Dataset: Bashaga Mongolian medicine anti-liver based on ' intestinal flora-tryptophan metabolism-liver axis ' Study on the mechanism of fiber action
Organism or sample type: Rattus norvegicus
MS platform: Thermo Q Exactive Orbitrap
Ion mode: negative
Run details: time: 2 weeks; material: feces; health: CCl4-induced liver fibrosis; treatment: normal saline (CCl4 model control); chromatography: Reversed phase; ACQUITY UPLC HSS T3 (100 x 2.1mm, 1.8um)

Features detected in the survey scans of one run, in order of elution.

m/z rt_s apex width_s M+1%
135.0440 12 1.8e4 22 -
344.8650 14 3.3e4 34 -
453.7864 16 1.5e4 13 -
137.8908 16 1.3e4 15 -
322.8507 20 2.0e4 17 -
136.9087 22 5.0e4 52 -
213.8736 22 2.6e4 21 -
424.7826 22 1.9e4 17 -
267.8484 22 1.8e4 43 -
346.8283 22 1.6e4 21 -
196.9404 25 2.0e4 33 -
196.9132 25 1.6e4 19 -
161.9247 29 3.5e4 51 -
210.8205 29 2.2e4 17 -
260.8983 29 1.9e4 28 -
245.9031 31 4.4e4 47 -
212.9083 31 2.1e4 45 -
226.9088 33 7.6e4 50 -
197.8890 33 5.2e4 54 -
341.8362 33 5.0e4 50 -
249.8918 33 4.4e4 47 -
338.8593 33 3.3e4 24 -
116.8936 33 1.8e4 41 -
199.8860 33 1.5e4 26 -
324.8349 33 1.4e4 19 -
296.7361 33 1.4e4 24 -
498.7848 33 1.4e4 22 -
200.8505 33 1.3e4 22 -
144.9422 35 3.8e4 30 -
305.8404 35 3.7e4 43 -
223.8484 35 1.6e4 11 -
307.8559 38 2.4e5 52 -
324.8460 38 1.2e5 52 -
368.7728 38 3.8e4 43 -
220.8726 38 1.9e4 41 -
248.8437 38 1.8e4 30 -
309.8691 38 1.8e4 32 -
205.9226 38 1.7e4 34 -
325.7519 38 1.4e4 20 -
243.7552 38 1.3e4 33 -
314.8175 40 3.4e4 22 -
171.8911 40 2.3e4 22 -
241.7577 40 2.2e4 15 -
160.0241 40 1.7e4 26 -
174.9328 40 1.6e4 24 -
368.7495 40 1.6e4 28 -
378.7897 40 1.6e4 37 -
151.0390 40 1.6e4 17 -
349.8669 42 2.3e4 33 -
225.8272 42 2.1e4 24 -
296.8101 42 2.0e4 20 -
318.8144 42 2.0e4 15 -
219.9306 42 1.9e4 22 -
154.8944 42 1.7e4 30 -
227.7951 42 1.6e4 19 -
193.9100 42 1.6e4 15 -
201.8498 42 1.4e4 34 -
381.7867 42 1.3e4 13 -
297.8271 44 5.3e4 51 -
333.7689 44 2.2e4 41 -
182.8959 44 1.9e4 22 -
362.7835 44 1.7e4 13 -
178.9482 44 1.5e4 26 -
187.9309 44 1.3e4 22 -
153.9115 44 1.3e4 20 -
163.9278 46 1.3e5 52 -
249.9067 48 4.3e4 43 -
116.9233 48 4.2e4 45 -
336.8588 48 3.1e4 28 -
202.8678 48 2.0e4 11 -
298.7334 48 1.5e4 17 -
102.9475 51 1.1e5 52 -
308.8641 51 1.8e4 33 -
312.7385 51 1.8e4 9 -
292.8962 55 3.4e5 8 -
136.8906 55 2.0e5 45 -
344.8890 57 2.6e5 8 -
387.8723 57 8.9e4 15 -
156.9619 59 4.2e5 8 -
270.9433 59 3.7e5 8 -
131.9833 59 3.3e5 13 -
234.9348 59 3.0e5 8 -
458.8696 59 2.3e5 8 -
307.9243 59 2.2e5 8 -
321.8983 59 2.0e5 8 -
142.9825 59 1.6e5 10 -
443.9093 59 1.4e5 8 -
413.8646 59 1.4e5 13 -
428.8406 59 1.3e5 15 -
148.9487 61 3.8e5 10 -
147.9727 61 3.1e5 10 -
116.9196 61 2.9e5 13 -
503.8670 61 2.8e5 8 -
278.9150 61 2.4e5 8 -
236.9321 61 2.2e5 10 -
266.9247 61 2.0e5 8 -
276.9139 61 1.9e5 13 -
178.9481 61 1.6e5 11 -
131.9777 61 1.6e5 8 -
150.9459 61 1.6e5 10 -
414.8615 61 1.5e5 13 -
294.8801 61 9.7e4 8 -
320.8862 61 8.2e4 28 -
173.9253 63 3.2e5 9 -
259.0785 63 2.9e5 6 -
129.9352 63 2.9e5 9 -
100.9323 63 2.8e5 17 -
228.9691 63 1.7e5 11 -
303.9120 63 9.4e4 13 -
345.8892 63 9.3e4 15 -
158.9716 63 8.1e4 13 -
542.8198 63 4.6e4 11 -
446.9029 65 1.3e5 9 -
281.9245 67 1.9e5 9 -
173.1036 67 1.9e5 9 -
184.9153 67 1.0e5 9 -
241.0921 67 7.2e4 11 -
145.0973 67 7.1e4 9 -
162.9390 70 3.4e5 6 -
154.0613 70 3.3e5 11 -
104.0341 70 3.3e5 6 -
154.9464 70 1.6e5 8 -
291.1563 70 9.4e4 9 -
172.9571 72 1.8e5 11 -
118.9296 72 1.5e5 9 -
307.1515 72 1.1e5 13 -
180.8988 72 8.5e4 13 -
143.0452 72 7.7e4 8 -
317.1466 74 4.1e5 11 -
219.8450 74 4.0e5 10 -
355.1181 74 2.8e5 8 -
127.8691 74 2.8e5 8 -
124.0062 74 2.7e5 11 -
302.1358 74 2.6e5 13 -
157.8619 74 2.5e5 8 -
390.1523 74 2.3e5 13 -
221.8420 74 2.1e5 8 -
334.1257 74 1.7e5 8 -
157.0609 74 1.7e5 8 -
232.0935 74 1.7e5 10 -
202.0826 74 1.5e5 11 -
325.1078 74 1.1e5 8 -
287.1362 74 1.1e5 17 -
284.1254 74 9.2e4 8 -
227.1146 74 9.0e4 23 -
186.8647 74 8.1e4 8 -
126.8798 74 7.4e4 8 -
321.0873 74 7.3e4 15 -
275.1251 74 6.9e4 15 -
242.0787 74 6.7e4 30 -
270.9589 76 3.3e5 10 -
196.0278 76 3.1e5 11 -
306.9990 76 3.1e5 13 -
122.8929 76 3.1e5 10 -
277.0329 76 2.7e5 8 -
259.8161 76 2.6e5 10 -
275.0541 76 2.6e5 8 -
319.1147 76 2.3e5 13 -
381.1083 76 2.2e5 10 -
158.8457 76 2.1e5 8 -
245.9708 76 2.1e5 10 -
204.0872 76 2.0e5 13 -
313.9499 76 2.0e5 10 -
205.0824 76 1.9e5 8 -
261.0728 76 1.7e5 8 -
194.9051 76 1.7e5 8 -
162.0763 76 1.6e5 10 -
253.0564 76 1.5e5 8 -
196.8943 76 1.5e5 10 -
102.0547 76 1.4e5 8 -
232.0465 76 1.3e5 13 -
239.0769 76 1.3e5 15 -
333.0594 76 1.3e5 8 -
160.0242 76 1.3e5 15 -
243.0617 76 1.2e5 17 -
159.8591 76 1.0e5 8 -
164.9264 76 1.0e5 11 -
286.0602 76 9.7e4 17 -
321.1305 76 8.2e4 19 -
178.0713 78 4.1e5 10 -
248.9707 78 4.1e5 8 -
209.0661 78 4.0e5 8 -
155.8646 78 4.0e5 8 -
110.9840 78 3.8e5 8 -
210.9913 78 3.8e5 8 -
199.0275 78 3.4e5 6 -
150.9696 78 3.3e5 10 -
182.0120 78 3.0e5 10 -
221.0774 78 3.0e5 8 -
157.0133 78 3.0e5 13 -
240.0180 78 2.8e5 10 -
231.0176 78 2.7e5 8 -
210.0072 78 2.6e5 8 -
229.0462 78 2.6e5 8 -
237.0613 78 2.6e5 19 -
180.0328 78 2.6e5 8 -
170.9960 78 2.5e5 8 -
333.9635 78 2.4e5 8 -
200.0558 78 2.3e5 10 -
321.9630 78 2.2e5 10 -
132.8990 78 2.2e5 12 -
286.9538 78 2.1e5 13 -
187.0185 78 2.1e5 8 -
118.9257 78 2.1e5 76 -
272.0543 78 2.0e5 8 -
269.9415 78 2.0e5 10 -
236.0340 78 1.8e5 8 -
181.0710 78 1.7e5 13 -
242.0337 78 1.7e5 8 -
285.0286 78 1.7e5 10 -
122.9745 78 1.5e5 6 -
300.0488 78 1.5e5 8 -
238.9865 78 1.4e5 13 -
250.0931 78 1.4e5 19 -
280.1037 78 1.4e5 10 -
218.0665 78 1.3e5 10 -
355.0883 78 1.3e5 15 -
236.0773 78 1.2e5 10 -
256.9972 78 1.2e5 10 -
221.0234 78 1.2e5 10 -
292.9607 78 1.2e5 8 -
276.9877 78 1.2e5 13 -
171.0055 78 1.2e5 8 -
379.0209 78 1.1e5 8 -
167.9964 78 1.1e5 8 -
253.0135 78 1.1e5 15 -
210.0436 78 1.1e5 13 -
288.9525 78 1.0e5 10 -
123.9008 78 1.0e5 8 -
315.9803 78 9.7e4 8 -
305.1355 78 9.1e4 19 -
124.8900 78 8.7e4 8 -
272.0627 78 7.2e4 10 -
215.8680 78 6.9e4 8 -
229.9979 78 6.7e4 8 -
188.0557 78 6.2e4 10 -
393.0778 78 5.8e4 13 -
237.9334 80 3.4e5 8 -
201.9200 80 2.6e5 10 -
319.0616 80 2.5e5 10 -
316.0706 80 2.5e5 8 -
237.0184 80 2.4e5 10 -
169.0167 80 2.0e5 13 -
277.9731 80 2.0e5 12 -
171.9456 80 1.7e5 13 -
152.9948 80 1.7e5 8 -
233.0776 80 1.7e5 13 -
380.9243 80 1.5e5 10 -
246.1094 80 1.5e5 8 -
229.0021 80 1.1e5 8 -
291.9523 80 1.1e5 8 -
323.9786 80 1.1e5 8 -
400.1473 80 9.4e4 10 -
319.9841 80 8.5e4 13 -
231.9674 80 8.0e4 8 -
212.0229 80 7.9e4 12 -
245.0778 80 7.0e4 19 -
278.0882 80 6.9e4 17 -
235.0028 80 5.4e4 12 -
453.1023 82 4.0e5 8 -
535.1519 82 2.8e5 6 -
180.9804 82 2.6e5 10 -
465.9739 82 2.6e5 11 -
160.0606 82 2.6e5 13 -
247.9624 82 2.2e5 10 -
498.1150 82 2.2e5 8 -
255.0180 82 1.4e5 13 -
431.0052 82 1.1e5 11 -
429.9971 82 1.1e5 11 -
140.9851 82 1.1e5 6 -
206.9963 82 1.1e5 15 -
344.9473 82 7.5e4 15 -
440.0259 84 3.8e5 11 -
517.1411 84 3.4e5 8 -
486.0324 84 3.0e5 11 -
173.0559 84 2.1e5 13 -
455.1024 84 2.1e5 8 -
284.0447 84 1.7e5 13 -
224.0231 84 1.5e5 19 -
167.0010 84 1.5e5 13 -
458.0237 84 1.5e5 6 -
222.0074 84 1.5e5 11 -
415.1098 84 1.4e5 8 -
323.0989 84 1.3e5 15 -
427.0178 84 1.3e5 6 -
159.0766 84 1.1e5 11 -
170.0450 84 1.0e5 13 -
125.0233 84 9.9e4 19 -
238.0931 84 9.4e4 8 -
265.0566 84 9.1e4 15 -
250.9979 84 9.0e4 8 -
325.0783 84 8.1e4 17 -
345.0497 84 7.6e4 11 -
115.0389 84 7.4e4 17 -
309.0832 84 7.2e4 8 -
142.0499 84 7.1e4 11 -
239.0229 84 7.0e4 15 -
492.9938 84 4.9e4 13 -
177.0397 86 4.2e5 13 -
237.0662 86 4.0e5 9 -
252.0183 86 4.0e5 17 -
266.0883 86 3.9e5 13 -
262.0569 86 3.8e5 11 -
307.0722 86 3.7e5 9 -
589.1622 86 3.7e5 11 20
519.1569 86 3.7e5 11 24
621.0974 86 3.5e5 11 33
335.0921 86 3.3e5 9 -
711.2200 86 3.2e5 9 22
301.1043 86 3.0e5 13 -
283.1036 86 3.0e5 9 -
327.0934 86 2.8e5 15 -
274.1047 86 2.7e5 11 -
579.1781 86 2.7e5 8 -
223.1084 86 2.7e5 11 -
489.1466 86 2.1e5 9 -
282.0290 86 2.1e5 13 -
443.1409 86 2.0e5 11 -
383.1198 86 1.9e5 9 -
223.0820 86 1.9e5 9 -
379.1361 86 1.7e5 9 -
204.0509 86 1.7e5 11 -
225.0989 86 1.6e5 9 -
251.0772 86 1.6e5 11 -
481.1679 86 1.6e5 9 -
827.2675 86 1.6e5 9 -
253.1194 86 1.5e5 11 -
425.1301 86 1.5e5 11 -
483.0998 86 1.5e5 11 -
211.0278 86 1.5e5 11 -
289.9738 86 1.4e5 13 -
593.1568 86 1.4e5 9 -
728.2104 86 1.4e5 11 -
253.0024 86 1.3e5 15 -
267.0721 86 1.3e5 13 -
253.0929 86 1.3e5 9 -
193.0169 86 1.3e5 11 -
428.1410 86 1.3e5 8 -
541.1353 86 1.3e5 17 -
646.0683 86 1.2e5 11 -
231.0984 86 1.2e5 15 -
248.0775 86 1.2e5 21 -
731.2011 86 1.1e5 9 -
413.1303 86 1.0e5 11 -
290.0884 86 1.0e5 13 -
462.1733 86 9.9e4 9 -
308.1353 86 9.7e4 9 -
254.0340 86 9.6e4 13 -
602.0787 86 9.4e4 9 54
721.2032 86 9.2e4 11 -
234.0617 86 9.0e4 17 -
343.9951 86 8.8e4 11 -
129.0182 86 8.3e4 23 -
174.0400 86 8.3e4 9 -
362.9898 86 7.8e4 11 -
681.2094 86 7.7e4 9 -
506.1362 86 7.6e4 9 -
454.0052 86 7.0e4 15 -
429.1249 86 6.7e4 13 -
159.0290 86 6.5e4 9 -
262.0933 86 6.3e4 15 -
194.0122 86 6.2e4 15 -
301.1519 86 5.6e4 9 -
275.0887 86 5.6e4 15 -
238.0026 86 5.1e4 11 -
449.1071 86 5.0e4 11 -
234.0075 86 4.8e4 21 -
410.0154 86 4.6e4 17 -
565.0478 86 4.3e4 9 -
185.0561 86 4.1e4 11 -
199.0719 86 4.1e4 17 -
217.0826 88 3.6e5 9 -
173.0924 88 3.0e5 11 -
203.0668 88 2.7e5 13 -
220.0395 88 2.4e5 9 -
174.0764 88 2.1e5 13 -
476.1258 88 2.0e5 11 -
171.0403 88 1.9e5 9 -
247.0935 88 1.8e5 9 -
445.1317 88 1.8e5 13 -
318.1308 88 1.8e5 9 -
344.0838 88 1.7e5 15 -
339.0939 88 1.6e5 11 -
485.1519 88 1.4e5 11 -
299.1364 88 1.1e5 11 -
191.0554 88 1.1e5 13 -
244.0938 88 1.0e5 9 -
486.1577 88 9.2e4 9 -
138.0662 88 8.8e4 11 -
219.0506 88 8.1e4 11 -
318.9997 88 8.0e4 11 -
230.0781 88 7.6e4 13 -
203.1033 88 7.2e4 9 -
188.0921 88 7.1e4 9 -
603.1782 88 7.0e4 11 -
783.1504 88 5.6e4 11 -
617.1549 88 4.5e4 9 -
140.0343 88 3.3e4 19 -
190.0136 88 2.8e4 49 -
473.1518 91 3.6e5 13 21
